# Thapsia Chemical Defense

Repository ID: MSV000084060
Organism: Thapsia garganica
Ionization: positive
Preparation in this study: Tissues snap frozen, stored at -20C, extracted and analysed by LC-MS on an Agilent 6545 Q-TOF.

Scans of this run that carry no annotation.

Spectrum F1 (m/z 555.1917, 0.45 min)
strong (>30%): 213.075 381.079
medium (5-30%): 163.073 196.047
weak (<5%): 212.022

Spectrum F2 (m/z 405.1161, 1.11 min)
strong (>30%): 70.066 71.048 97.063 102.054 143.003 157.008 175.037 222.936 261.064
medium (5-30%): 256.728

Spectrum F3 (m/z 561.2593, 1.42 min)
strong (>30%): 133.061 255.158
medium (5-30%): 87.055 147.077 237.149 313.201 561.252
weak (<5%): 107.086 219.136 237.181

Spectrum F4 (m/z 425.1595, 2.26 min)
strong (>30%): 381.168 425.158
medium (5-30%): 277.107 321.146
weak (<5%): 189.091 233.080 295.117 365.160 382.172

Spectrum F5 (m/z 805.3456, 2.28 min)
strong (>30%): 311.128 343.154 371.150 403.176
medium (5-30%): 267.138 283.133 285.149 297.149 315.160 371.242

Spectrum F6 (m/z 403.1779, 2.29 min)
strong (>30%): 283.133 311.128 343.154 371.149 403.176
medium (5-30%): 239.143 265.122 297.149 315.159 325.144

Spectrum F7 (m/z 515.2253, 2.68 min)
strong (>30%): 111.041 179.083 249.088 327.157
medium (5-30%): 83.010 111.005 157.101 267.098 267.135 355.153

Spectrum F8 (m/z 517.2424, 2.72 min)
strong (>30%): 83.010 111.041 157.101 179.083 249.089
medium (5-30%): 111.005 267.099 267.134 327.156 355.151

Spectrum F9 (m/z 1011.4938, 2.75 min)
strong (>30%): 327.156 517.241
medium (5-30%): 83.009 111.041 179.083 249.088 267.098 267.134 355.151 415.172

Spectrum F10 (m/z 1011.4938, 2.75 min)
strong (>30%): 83.010 111.041 179.083 249.088 327.156
medium (5-30%): 111.004 157.100 267.099 267.134 355.150

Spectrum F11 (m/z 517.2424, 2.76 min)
strong (>30%): 83.010 111.041 157.101 179.083 249.089
medium (5-30%): 111.005 267.099 327.156 355.151
weak (<5%): 267.133

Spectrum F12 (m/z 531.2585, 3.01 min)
strong (>30%): 125.057 249.089 341.172
medium (5-30%): 83.010 157.101 179.083 267.099 281.151 369.167 531.257

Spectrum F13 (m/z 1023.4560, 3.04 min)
strong (>30%): 83.049 181.083 193.083 291.122 385.126 429.151 529.204
medium (5-30%): 199.096 515.188 517.203

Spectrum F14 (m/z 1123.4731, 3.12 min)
strong (>30%): 181.083 417.152 517.204 629.256
medium (5-30%): 83.049 291.123 469.182 569.236
weak (<5%): 227.089 518.209

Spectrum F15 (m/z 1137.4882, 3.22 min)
strong (>30%): 193.083 429.152 529.205
medium (5-30%): 83.049 239.089 291.123 631.272
weak (<5%): 471.198 530.208 571.253

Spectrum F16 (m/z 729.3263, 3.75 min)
strong (>30%): 385.162 729.324
medium (5-30%): 341.172
weak (<5%): 385.260 386.167

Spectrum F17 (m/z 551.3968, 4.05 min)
strong (>30%): 374.258 374.760
medium (5-30%): 197.120 319.194
weak (<5%): 131.000 243.142 337.272 375.261 393.231

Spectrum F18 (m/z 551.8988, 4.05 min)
strong (>30%): 374.258 374.760
medium (5-30%): 375.262 551.899

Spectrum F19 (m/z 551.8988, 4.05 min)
strong (>30%): 374.258 374.760
medium (5-30%): 197.120 243.143 319.194 375.261
weak (<5%): 131.001 320.198 337.274 374.852

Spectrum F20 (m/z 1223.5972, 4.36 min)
strong (>30%): 573.269
medium (5-30%): 574.269 673.320 1223.600
weak (<5%): 237.146 573.387

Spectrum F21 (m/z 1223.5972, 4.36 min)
strong (>30%): 237.146 573.268
medium (5-30%): 83.049 291.122 473.214 574.271 673.320
weak (<5%): 513.248 573.386 613.298

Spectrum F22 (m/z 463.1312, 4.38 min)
strong (>30%): 223.063 281.051 297.082 355.070 371.101
medium (5-30%): 149.045 207.032 429.088
weak (<5%): 167.055 341.018

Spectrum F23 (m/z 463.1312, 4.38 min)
strong (>30%): 223.064 281.051
medium (5-30%): 73.047 149.045 207.032 266.999 341.018 355.070
weak (<5%): 282.051 297.083

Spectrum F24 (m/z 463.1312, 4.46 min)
strong (>30%): 223.064 281.051
medium (5-30%): 73.047 149.044 207.032 266.999 297.081 341.017 355.070
weak (<5%): 282.053

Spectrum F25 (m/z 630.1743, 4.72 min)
strong (>30%): 223.063 281.050 297.082 355.069 371.100 429.088
medium (5-30%): 225.042 373.080 447.099 595.135

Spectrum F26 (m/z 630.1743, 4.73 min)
strong (>30%): 223.063 281.051 355.070 371.101 429.088
medium (5-30%): 225.042 266.999 297.082 341.016 356.069

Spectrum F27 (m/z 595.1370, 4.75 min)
strong (>30%): 223.062 281.050 355.070
medium (5-30%): 265.018 266.998 297.082 371.100
weak (<5%): 155.103 201.161 207.029

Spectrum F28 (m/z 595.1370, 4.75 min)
strong (>30%): 73.046 207.031 266.999 281.050
medium (5-30%): 190.999 223.063 265.019 268.001 355.070 356.074

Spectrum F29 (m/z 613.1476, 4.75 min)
strong (>30%): 73.046 207.031 266.999 281.050
medium (5-30%): 46.035 208.027 223.063 265.019 355.069 356.071

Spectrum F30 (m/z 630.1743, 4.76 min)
strong (>30%): 223.064 281.050 355.070
medium (5-30%): 297.081 356.071 371.101 429.089
weak (<5%): 73.046 225.042 341.018

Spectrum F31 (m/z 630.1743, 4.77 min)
strong (>30%): 73.046 207.032 223.063 266.999 281.051 355.070
medium (5-30%): 147.064 248.989 341.017
weak (<5%): 209.009

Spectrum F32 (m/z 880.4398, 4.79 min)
strong (>30%): 270.279 880.438
medium (5-30%): 88.076
weak (<5%): 43.054 57.070 70.064 144.082 281.050 344.296 862.423

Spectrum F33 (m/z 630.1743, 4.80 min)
strong (>30%): 355.070
medium (5-30%): 73.046 223.063 225.042 281.051 297.081 371.101 429.088
weak (<5%): 266.997 356.071

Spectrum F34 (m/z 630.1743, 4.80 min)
strong (>30%): 73.046 207.031 266.999 281.051 355.069
medium (5-30%): 147.064 223.063 341.017 356.070
weak (<5%): 73.079

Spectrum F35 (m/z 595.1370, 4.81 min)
strong (>30%): 223.062 281.050 355.070
medium (5-30%): 73.046 153.127 207.030 266.997 281.099 297.082 554.254

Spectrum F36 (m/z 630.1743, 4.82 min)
strong (>30%): 223.062 297.082 355.070 371.100
medium (5-30%): 225.043 281.051 299.061 373.079 429.086 595.135

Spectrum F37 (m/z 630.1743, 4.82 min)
strong (>30%): 355.070 371.100
medium (5-30%): 73.046 223.063 266.999 281.051 297.082 341.016 429.087
weak (<5%): 356.069

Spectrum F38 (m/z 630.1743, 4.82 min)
strong (>30%): 73.046 207.032 223.063 266.999 281.050 341.017 355.070
medium (5-30%): 147.066 267.998 282.050

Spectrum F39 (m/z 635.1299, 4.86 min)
strong (>30%): 635.126
medium (5-30%): 88.073 104.106 247.022 283.049 306.282 358.066 555.277
weak (<5%): 548.323 617.407

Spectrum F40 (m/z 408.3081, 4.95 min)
strong (>30%): 81.018 187.224 221.176 250.179 266.171 367.151
medium (5-30%): 195.121 222.183 362.303 406.292

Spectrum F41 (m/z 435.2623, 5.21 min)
strong (>30%): 337.273
medium (5-30%): 83.048 155.010 245.226 263.236 291.122 361.234
weak (<5%): 127.111 179.178 417.237

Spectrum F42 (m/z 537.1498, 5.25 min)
strong (>30%): 223.064 355.070
medium (5-30%): 73.047 266.999 281.051 356.070 371.102
weak (<5%): 147.065 207.032 341.016

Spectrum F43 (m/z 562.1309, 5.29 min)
strong (>30%): 422.269 562.130
medium (5-30%): 70.074 106.887 422.346

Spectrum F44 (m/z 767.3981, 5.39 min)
strong (>30%): 381.167 443.168
medium (5-30%): 321.145 365.230 444.171 767.399
weak (<5%): 325.237 443.271 723.407

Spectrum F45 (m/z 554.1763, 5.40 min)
strong (>30%): 223.063 355.070 371.101
medium (5-30%): 73.047 207.031 266.999 281.051 297.082 356.071 429.089

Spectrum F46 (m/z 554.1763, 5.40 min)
strong (>30%): 73.047 207.032 223.064 266.999 281.051
medium (5-30%): 45.015 265.019 282.052 355.069
weak (<5%): 341.018

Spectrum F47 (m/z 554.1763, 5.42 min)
strong (>30%): 73.047 207.032 266.999 281.051
medium (5-30%): 147.065 149.044 223.064 268.001 341.020 355.070

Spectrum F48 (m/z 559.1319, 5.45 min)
strong (>30%): 89.059 149.095 272.969 454.343 559.129
medium (5-30%): 89.109 165.088 208.953
weak (<5%): 149.157 273.015

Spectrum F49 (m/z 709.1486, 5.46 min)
strong (>30%): 709.147
weak (<5%): 261.220 309.202 356.069 373.098 473.358 575.501 596.466 597.486 692.138

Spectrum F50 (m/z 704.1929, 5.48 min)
strong (>30%): 223.063 281.051 355.069 371.101 429.088
medium (5-30%): 297.081 341.018 356.070 445.119 575.503

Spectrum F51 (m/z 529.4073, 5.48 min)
strong (>30%): 529.407
medium (5-30%): 83.049 193.083 429.149
weak (<5%): 55.054 84.052 171.100 239.086 247.133 291.121

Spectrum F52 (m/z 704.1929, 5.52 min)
strong (>30%): 73.047 207.032 223.064 266.999 281.051 341.018 355.070
medium (5-30%): 147.065 209.010 429.089

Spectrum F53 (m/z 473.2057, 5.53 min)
strong (>30%): 179.001 193.017
medium (5-30%): 121.014 133.014 207.032 281.052
weak (<5%): 73.047 191.001 194.016 265.021

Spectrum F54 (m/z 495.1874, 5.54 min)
strong (>30%): 45.034 270.312 339.808 412.303
medium (5-30%): 45.066 83.097 97.027 412.331
weak (<5%): 97.055 447.416

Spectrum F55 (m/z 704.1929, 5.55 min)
strong (>30%): 355.071 371.102
medium (5-30%): 223.064 281.052 297.083 299.062 429.089 445.122 447.102 704.193

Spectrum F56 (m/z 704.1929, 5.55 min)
strong (>30%): 223.064 281.051 355.071 371.102 429.089
medium (5-30%): 297.083 356.069 445.121 575.505
weak (<5%): 341.018

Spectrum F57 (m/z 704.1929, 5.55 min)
strong (>30%): 73.047 223.064 266.999 281.051 341.019 355.070
medium (5-30%): 147.065 207.033 356.073 429.088

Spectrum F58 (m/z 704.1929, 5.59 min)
strong (>30%): 355.071 371.102 429.089
medium (5-30%): 223.064 281.052 297.083 341.018 356.073 445.121
weak (<5%): 575.505

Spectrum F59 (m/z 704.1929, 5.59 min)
strong (>30%): 73.047 207.032 223.064 266.999 281.051 341.018 355.070
medium (5-30%): 147.066 342.016 429.088

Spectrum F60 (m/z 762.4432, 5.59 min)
strong (>30%): 325.237
medium (5-30%): 403.176 745.417 762.442
weak (<5%): 297.148 315.159 325.305 325.328 326.240 639.383

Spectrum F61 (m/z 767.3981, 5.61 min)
strong (>30%): 723.409 767.398
medium (5-30%): 399.178 724.410
weak (<5%): 723.542

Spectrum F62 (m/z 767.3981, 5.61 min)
strong (>30%): 399.178
medium (5-30%): 295.168 325.238 339.157 663.389 723.407
weak (<5%): 195.004 205.194 269.211 400.182

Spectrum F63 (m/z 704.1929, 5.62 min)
strong (>30%): 73.047 207.032 223.064 267.000 281.051 341.018 355.071
medium (5-30%): 147.065 356.070 429.089

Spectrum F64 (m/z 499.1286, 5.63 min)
strong (>30%): 125.057 205.048 223.064 241.078
medium (5-30%): 75.043 95.082 102.959 313.382 390.688 499.127

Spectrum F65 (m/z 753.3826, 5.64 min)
strong (>30%): 709.392 753.381
medium (5-30%): 385.163 710.395

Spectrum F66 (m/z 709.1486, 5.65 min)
strong (>30%): 709.148
medium (5-30%): 385.162
weak (<5%): 163.148 358.066 365.233 556.367 575.495 596.474 597.486 697.863

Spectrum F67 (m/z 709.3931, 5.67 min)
strong (>30%): 709.390
weak (<5%): 323.161 365.228 385.162

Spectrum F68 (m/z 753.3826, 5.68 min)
strong (>30%): 709.393 753.383
weak (<5%): 337.270 385.160 386.018 599.497 709.915 710.392 710.744

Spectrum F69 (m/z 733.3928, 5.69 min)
strong (>30%): 553.502 571.513
medium (5-30%): 535.491 552.498 570.509 689.403 733.392
weak (<5%): 46.064 60.045 281.267

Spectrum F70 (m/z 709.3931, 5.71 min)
strong (>30%): 709.394
medium (5-30%): 385.162
weak (<5%): 365.230 386.161 575.498 597.486

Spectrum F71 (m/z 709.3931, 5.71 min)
strong (>30%): 385.163
medium (5-30%): 323.163 365.229 709.392
weak (<5%): 69.071 134.981 325.239 341.173 386.167 665.401

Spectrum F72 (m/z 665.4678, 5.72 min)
strong (>30%): 665.461
medium (5-30%): 309.203 323.221 379.245
weak (<5%): 95.083 209.077 223.203 343.243 353.231 409.254

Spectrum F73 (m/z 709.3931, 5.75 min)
strong (>30%): 709.393
weak (<5%): 41.038 385.162 597.487

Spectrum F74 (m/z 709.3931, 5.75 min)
strong (>30%): 385.163
medium (5-30%): 323.162 365.230 709.392
weak (<5%): 134.981 325.237 366.235 385.260 386.166 665.401

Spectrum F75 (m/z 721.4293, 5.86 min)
strong (>30%): 323.161 377.266 385.162 721.427
medium (5-30%): 386.166 677.436
weak (<5%): 67.053 255.096 323.068 349.236

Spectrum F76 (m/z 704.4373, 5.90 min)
strong (>30%): 325.238
medium (5-30%): 575.504 687.412 704.438
weak (<5%): 271.170 325.326 326.243 345.171 579.106

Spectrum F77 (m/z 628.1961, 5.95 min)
strong (>30%): 355.070 371.102
medium (5-30%): 223.063 266.999 281.051 297.082 341.018 356.070 429.089 445.121

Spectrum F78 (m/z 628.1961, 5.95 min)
strong (>30%): 73.047 266.999 281.051
medium (5-30%): 147.065 207.032 223.064 341.018 355.070
weak (<5%): 149.044 265.020

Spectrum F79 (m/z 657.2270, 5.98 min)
strong (>30%): 46.064 657.228
medium (5-30%): 47.068 223.063 371.099 372.102
weak (<5%): 44.048 356.071 389.112 446.120

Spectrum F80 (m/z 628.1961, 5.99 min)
strong (>30%): 223.064 355.071 371.103
medium (5-30%): 73.047 267.000 281.052 297.083 341.019 429.090 445.121

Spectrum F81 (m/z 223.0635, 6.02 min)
strong (>30%): 73.047 118.997 162.970 164.984 191.001
medium (5-30%): 45.015 58.023 121.013 175.975 176.986

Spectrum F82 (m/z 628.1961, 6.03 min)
strong (>30%): 223.063 355.070 371.101
medium (5-30%): 266.999 281.052 297.083 341.019 356.070 429.089 445.121

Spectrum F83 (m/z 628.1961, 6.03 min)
strong (>30%): 73.047 207.032 223.064 266.999 281.051 355.071
medium (5-30%): 147.066 149.044 282.052 341.018

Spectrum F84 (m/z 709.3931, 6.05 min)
strong (>30%): 709.392
medium (5-30%): 385.163 572.259
weak (<5%): 134.982 204.039 248.029 573.267 665.405

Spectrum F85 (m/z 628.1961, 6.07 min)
strong (>30%): 223.064 355.070 371.103
medium (5-30%): 266.999 281.052 297.083 341.017 415.037 429.088 445.121

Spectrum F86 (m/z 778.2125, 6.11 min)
strong (>30%): 223.064 281.052 355.070 371.102 429.089
medium (5-30%): 149.044 297.081 341.019 430.095 445.119

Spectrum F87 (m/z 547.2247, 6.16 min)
strong (>30%): 223.064 233.139 307.157 355.072 371.101 381.176
medium (5-30%): 267.000 297.081 309.080 455.193

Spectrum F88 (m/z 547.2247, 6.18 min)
strong (>30%): 223.064 233.140 307.158 371.102 381.177
medium (5-30%): 281.050 308.159 309.081 323.099 355.070

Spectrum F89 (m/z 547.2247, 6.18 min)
strong (>30%): 223.064 233.139 307.157 355.071
medium (5-30%): 101.079 193.017 207.034 253.020 281.052 309.082

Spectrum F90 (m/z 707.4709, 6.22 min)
strong (>30%): 383.241 707.474
medium (5-30%): 325.239
weak (<5%): 95.084 109.100 205.196 269.211 309.203 383.336 384.243

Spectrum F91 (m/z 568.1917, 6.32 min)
strong (>30%): 281.051 371.101 519.139
medium (5-30%): 223.062 237.079 297.080 355.069 445.124 503.109 568.193

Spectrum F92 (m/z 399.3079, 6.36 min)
strong (>30%): 341.269 399.308

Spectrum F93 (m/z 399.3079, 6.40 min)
strong (>30%): 60.044
medium (5-30%): 60.057 124.157 345.917
weak (<5%): 112.123

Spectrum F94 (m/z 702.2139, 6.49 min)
strong (>30%): 223.063 355.070 371.102 429.089 445.121
medium (5-30%): 266.999 281.051 297.083 341.019 430.091

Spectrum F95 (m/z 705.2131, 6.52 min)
strong (>30%): 73.047 267.000 281.051
medium (5-30%): 147.065 223.063 268.998 282.053 283.047 357.070 358.069

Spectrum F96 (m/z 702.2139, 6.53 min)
strong (>30%): 223.064 355.070 371.102 429.089 445.119
medium (5-30%): 266.999 281.051 297.082 341.017 372.102

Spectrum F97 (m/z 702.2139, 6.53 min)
strong (>30%): 73.047 266.999 281.051 341.018 355.070
medium (5-30%): 147.065 149.044 207.032 223.063 324.986

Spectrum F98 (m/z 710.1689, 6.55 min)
strong (>30%): 710.167
medium (5-30%): 139.111 186.221 554.818
weak (<5%): 110.106 134.980 135.085 409.794 546.451 590.798

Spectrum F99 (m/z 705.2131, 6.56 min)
strong (>30%): 73.046 266.998 268.002 268.998 283.048 356.073
medium (5-30%): 270.011 341.019 342.016 358.068

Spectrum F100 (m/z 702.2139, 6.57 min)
strong (>30%): 73.047 207.031 267.000 281.051 341.017 355.071 378.263
medium (5-30%): 147.065 223.062 325.238
